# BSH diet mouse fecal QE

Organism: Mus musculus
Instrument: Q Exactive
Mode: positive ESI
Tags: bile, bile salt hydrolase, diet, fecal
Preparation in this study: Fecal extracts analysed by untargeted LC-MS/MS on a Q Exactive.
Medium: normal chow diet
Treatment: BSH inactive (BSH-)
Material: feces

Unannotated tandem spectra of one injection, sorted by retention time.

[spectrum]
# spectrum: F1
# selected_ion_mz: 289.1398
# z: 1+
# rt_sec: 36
(81.0339,4)
(84.0811,14)
(85.0285,5)
(86.0965,6)
(100.0756,8)
(115.0870,18)
(116.0705,11)
(130.0860,7)
(146.0816,5)
(157.0970,9)
(158.0817,13)
(158.0926,4)
(163.0874,3)
(172.0720,3)
(175.0861,6)
(175.1079,6)
(180.1018,3)
(189.1022,4)
(193.0977,4)
(201.0873,4)
(217.0974,10)
(225.1235,4)
(235.1076,6)
(243.1332,4)
(253.1182,8)
(271.1299,18)
(271.1645,5)
(289.1432,100)

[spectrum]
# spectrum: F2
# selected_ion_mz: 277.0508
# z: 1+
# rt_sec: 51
(84.0811,6)
(137.8426,5)
(235.0256,17)
(277.0499,100)

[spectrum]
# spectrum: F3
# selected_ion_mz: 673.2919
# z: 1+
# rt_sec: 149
(271.1434,3)
(285.1590,8)
(325.1560,2)
(343.1657,32)
(344.1736,100)
(469.2588,4)
(548.2084,8)
(673.2898,54)

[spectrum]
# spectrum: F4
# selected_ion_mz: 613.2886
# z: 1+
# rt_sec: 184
(126.0220,18)
(135.1172,3)
(137.0617,3)
(145.1015,4)
(199.1482,6)
(208.0630,6)
(209.1325,9)
(213.1650,4)
(227.1443,8)
(227.1802,6)
(241.1958,3)
(261.1319,3)
(287.9224,3)
(319.2429,21)
(337.2529,38)
(462.2679,100)
(480.2779,36)
(481.2794,4)
(498.2889,20)
(512.8415,3)
(516.2989,9)

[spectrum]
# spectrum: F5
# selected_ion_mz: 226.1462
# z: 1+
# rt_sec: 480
(114.9564,10)
(115.9644,4)
(116.9721,3)
(117.9801,8)
(139.9884,3)
(140.9962,3)
(143.9593,8)
(161.9697,17)
(167.0690,4)
(183.0917,6)
(184.0954,5)
(185.0824,3)
(211.1233,92)
(226.1465,100)

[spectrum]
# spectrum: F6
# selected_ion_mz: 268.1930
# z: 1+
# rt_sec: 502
(90.9768,20)
(158.9647,5)
(166.0654,2)
(167.0689,4)
(183.0918,4)
(184.0976,11)
(211.1233,100)
(227.1041,3)
(227.1540,2)
(253.1708,14)
(268.1929,73)
